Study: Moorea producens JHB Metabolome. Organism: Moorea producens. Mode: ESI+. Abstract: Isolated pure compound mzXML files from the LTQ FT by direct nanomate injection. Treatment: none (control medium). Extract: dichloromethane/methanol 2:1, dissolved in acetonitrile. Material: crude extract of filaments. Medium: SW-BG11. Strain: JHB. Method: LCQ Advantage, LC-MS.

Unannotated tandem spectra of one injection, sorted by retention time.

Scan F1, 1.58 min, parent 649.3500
mz	I(rel)
444.1926	100
404.1606	23
426.3579	11
528.0276	5
427.1826	3
266.2003	2
592.2561	2

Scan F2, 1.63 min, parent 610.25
mz	I(rel)
497.0037	100
469.2169	14
178.2206	11
405.1516	9
274.0917	7
386.9619	5
196.0504	5
384.0669	4
496.3580	4
196.9744	3

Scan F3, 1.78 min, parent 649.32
mz	I(rel)
444.1785	100
404.2273	13
426.2841	10
592.3304	3
528.1053	3
270.0438	2
427.1685	2
274.1899	2

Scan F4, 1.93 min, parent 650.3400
mz	I(rel)
444.1937	100
445.2218	27
404.1813	19
426.4984	9
288.9261	9
592.4653	8
412.2814	3
472.0125	3
425.0915	3
470.1050	3

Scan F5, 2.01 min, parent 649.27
mz	I(rel)
444.2067	100
426.2130	14
403.9864	11
427.0876	8
483.9287	5
273.8060	5
254.7281	4
332.3015	4
271.0355	2
341.6774	2

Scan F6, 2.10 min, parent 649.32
mz	I(rel)
444.2362	100
404.1099	20
469.1206	17
310.8665	14
426.9439	12
474.9841	12
384.8979	9
472.3222	8
307.9197	7
257.0000	5

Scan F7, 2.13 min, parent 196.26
mz	I(rel)
138.0084	100
108.8670	3
150.8219	3
181.8441	2

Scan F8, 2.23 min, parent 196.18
mz	I(rel)
138.0224	100
151.0726	8

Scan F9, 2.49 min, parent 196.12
mz	I(rel)
137.9872	100
138.8498	33
137.0372	3

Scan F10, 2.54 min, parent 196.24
mz	I(rel)
138.0706	100
139.0211	14
180.9670	6
151.0756	4
163.0770	3

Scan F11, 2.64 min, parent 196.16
mz	I(rel)
137.9995	100
138.8926	29
176.8329	5

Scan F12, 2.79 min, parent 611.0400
mz	I(rel)
550.9695	100
351.9653	23
553.0669	23
507.1235	18
592.3485	15
497.9225	8
532.8883	7
492.7239	6
551.6099	6
398.9982	5

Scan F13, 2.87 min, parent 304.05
mz	I(rel)
258.1176	100
259.2816	12
230.1675	10
240.2861	6
260.0889	6
276.2488	3
270.2547	2

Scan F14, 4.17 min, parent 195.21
mz	I(rel)
138.0220	100
138.8787	24
156.9163	2

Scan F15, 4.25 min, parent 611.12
mz	I(rel)
575.0493	100
531.1255	35
411.9974	28
541.0640	20
376.1311	19
567.0479	16
505.0679	12
482.5072	2
508.8819	2
331.9322	2

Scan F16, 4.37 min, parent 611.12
mz	I(rel)
575.0875	100
531.0818	35
412.0445	34
540.9917	25
566.9049	25
375.9519	22
530.3643	7
593.0088	6
461.0496	5
504.8907	5

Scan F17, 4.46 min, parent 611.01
mz	I(rel)
574.9911	100
540.9028	38
531.1058	29
566.9421	20
504.9667	19
376.1093	14
412.0156	13
332.0256	11
468.6633	10
496.9821	9

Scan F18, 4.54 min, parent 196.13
mz	I(rel)
138.0920	100
139.0334	12

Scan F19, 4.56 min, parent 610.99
mz	I(rel)
575.0963	100
566.8303	30
411.9140	30
531.0613	27
540.9462	24
376.0098	15
504.5153	10
582.2964	4
505.1204	4
177.9975	3

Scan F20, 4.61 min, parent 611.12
mz	I(rel)
575.0762	100
531.0646	23
541.0408	19
412.1006	15
566.9882	11
375.9726	9
578.2738	5
460.9668	5
555.7520	3
472.5612	3

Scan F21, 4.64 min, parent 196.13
mz	I(rel)
138.0668	100
138.8996	26
181.1340	9
160.8242	3

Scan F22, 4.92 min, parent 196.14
mz	I(rel)
138.1315	100
139.0079	36
151.1741	5
163.0105	3
180.8889	3
139.9113	2

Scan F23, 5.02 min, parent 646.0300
mz	I(rel)
610.1014	100
608.9399	13
410.7832	13
577.5282	12
599.5083	7
560.2133	4

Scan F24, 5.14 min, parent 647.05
mz	I(rel)
611.0430	100
609.1816	70
610.1504	34

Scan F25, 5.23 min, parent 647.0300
mz	I(rel)
611.0446	100
609.1544	66
610.1565	29

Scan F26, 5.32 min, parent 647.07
mz	I(rel)
611.0332	100
609.1190	70
610.1649	16

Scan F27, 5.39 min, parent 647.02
mz	I(rel)
611.0518	100
609.1171	82
610.1105	39

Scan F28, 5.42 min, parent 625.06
mz	I(rel)
606.9530	100
425.8837	43
199.9959	27
408.0226	26
182.0354	14
588.8905	12
407.4207	10
389.8063	9
562.9321	9
605.9731	7

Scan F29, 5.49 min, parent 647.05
mz	I(rel)
611.0376	100
609.1163	73
610.1885	25

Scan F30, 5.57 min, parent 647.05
mz	I(rel)
611.0439	100
609.1349	70
610.0898	26

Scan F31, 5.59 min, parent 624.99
mz	I(rel)
606.9426	100
425.9165	42
199.9649	31
407.9112	30
182.1009	17
605.9106	9
571.0114	7
562.2754	6
387.9549	6
563.2051	6

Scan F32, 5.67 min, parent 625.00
mz	I(rel)
607.0336	100
408.0483	33
181.9195	27
425.9543	27
200.2480	18
605.9893	13
425.0296	13
369.8790	12
387.9685	11
549.0603	10

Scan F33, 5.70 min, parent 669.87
mz	I(rel)
611.0598	100
441.8741	89
650.7190	61
652.0933	59
228.0333	58
444.7719	50
575.7039	45
612.0002	37
405.7540	27
458.6733	16

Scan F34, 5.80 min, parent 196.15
mz	I(rel)
138.0558	100
138.9323	42
181.2320	3
140.0144	3
110.0059	2

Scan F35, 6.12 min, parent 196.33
mz	I(rel)
138.1584	100
139.0187	25

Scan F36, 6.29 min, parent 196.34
mz	I(rel)
138.0174	100
139.1264	11
162.9894	6
150.8392	5
140.0491	3

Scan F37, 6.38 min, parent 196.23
mz	I(rel)
137.9549	100
138.8307	40
181.1950	4

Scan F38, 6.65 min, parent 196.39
mz	I(rel)
138.0331	100
138.9298	73
151.1156	41
182.0084	12
180.9934	2

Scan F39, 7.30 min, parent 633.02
mz	I(rel)
572.9871	100
571.9504	34
374.0042	25
590.8606	10
529.0383	9
182.0795	8
514.9131	6
373.0408	5
219.7880	5
554.8501	4

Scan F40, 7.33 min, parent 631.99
mz	I(rel)
571.0293	100
572.0513	63
371.9569	31
373.0383	24
182.1169	16
552.9878	9
527.0168	7
218.0180	7
588.9706	7
199.9201	6

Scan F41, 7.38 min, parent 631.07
mz	I(rel)
570.9961	100
372.0028	21
588.8785	11
527.0729	9
182.1674	9
390.1677	4
552.5496	4
199.7849	3
513.0115	3
217.9695	3

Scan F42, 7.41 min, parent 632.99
mz	I(rel)
573.0146	100
572.0701	34
373.0311	11
374.0037	10
181.7939	7
433.8395	7
571.0977	4
511.1341	4
219.9254	4
182.7845	3

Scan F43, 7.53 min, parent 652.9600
mz	I(rel)
617.1085	100
608.9810	36
573.0222	27
412.0331	20
593.0721	17
376.1685	14
453.8492	10
465.8928	9
623.7878	7
502.9334	7

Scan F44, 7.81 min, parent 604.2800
mz	I(rel)
404.0752	100
426.2215	24
274.0618	20
246.0332	11
586.2903	8
587.6270	7
560.1003	6
492.1021	6
418.8068	5
494.7850	3

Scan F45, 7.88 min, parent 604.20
mz	I(rel)
404.1611	100
426.3740	42
274.0023	32
387.1567	11
288.8284	5
287.7535	5
379.3060	5
492.2859	4
566.8254	4
413.9786	3

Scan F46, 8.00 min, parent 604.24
mz	I(rel)
404.1685	100
426.0021	39
273.9955	14
245.9722	12
336.1124	8
566.9731	7
560.4047	6
418.8105	5
217.1760	5
462.7859	5

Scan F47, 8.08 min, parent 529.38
mz	I(rel)
414.0764	100
493.4869	24
288.7241	19
415.2528	19
347.1407	19
220.0355	12
248.1090	11
389.1738	9
497.1390	9
342.1420	5

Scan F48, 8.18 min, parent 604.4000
mz	I(rel)
404.1313	100
426.1555	40
586.0544	25
274.0677	23
488.5174	23
567.9012	15
288.8496	15
245.7964	14
560.4211	13
586.8689	13

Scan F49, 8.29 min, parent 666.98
mz	I(rel)
606.9297	100
407.9480	26
606.0151	17
370.0269	6
563.0439	6
624.8690	6
630.9401	6
570.9807	5
372.0531	5
569.0754	4

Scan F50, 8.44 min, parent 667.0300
mz	I(rel)
606.9246	100
407.9659	21
606.0659	14
562.9893	6
372.0295	6
624.9211	5
630.9424	5
467.8870	4
406.9857	4
548.8391	4

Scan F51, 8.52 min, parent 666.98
mz	I(rel)
606.9419	100
606.0054	22
408.0066	20
624.8164	7
563.0828	7
568.9785	7
467.9881	6
406.9911	6
571.0305	5
588.8994	5

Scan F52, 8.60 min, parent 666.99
mz	I(rel)
606.9441	100
407.9669	24
606.0250	20
562.9812	9
624.8347	7
589.0643	5
467.9155	5
571.1338	5
372.0370	4
570.2966	4

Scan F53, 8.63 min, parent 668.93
mz	I(rel)
607.9949	100
608.9159	87
407.9693	22
409.2183	20
564.0160	11
410.1029	10
625.9512	10
589.8788	8
571.9784	8
607.0186	8

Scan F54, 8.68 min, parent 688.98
mz	I(rel)
653.0518	100
651.0854	64
652.0656	34

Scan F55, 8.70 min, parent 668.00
mz	I(rel)
606.9636	100
607.9919	46
408.0046	22
468.0208	14
408.9564	10
631.0581	9
624.9622	7
527.0413	7
626.0762	7
570.1932	7

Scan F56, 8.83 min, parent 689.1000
mz	I(rel)
653.0918	100
651.0721	87
652.0797	20
650.4060	4

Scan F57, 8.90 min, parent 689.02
mz	I(rel)
653.0792	100
651.0286	50
651.9229	36
608.9294	3

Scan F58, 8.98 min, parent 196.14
mz	I(rel)
138.0098	100
138.9402	19
181.1770	4
111.9644	4
109.8858	3

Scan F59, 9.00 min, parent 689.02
mz	I(rel)
653.0522	100
651.0864	92
652.1027	41
573.6802	5
660.3252	3
661.4146	2

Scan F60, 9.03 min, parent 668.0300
mz	I(rel)
607.9175	100
607.0375	50
632.0752	44
425.8868	20
408.2064	17
370.8707	16
570.0133	15
572.1086	14
507.4556	11
408.8146	11
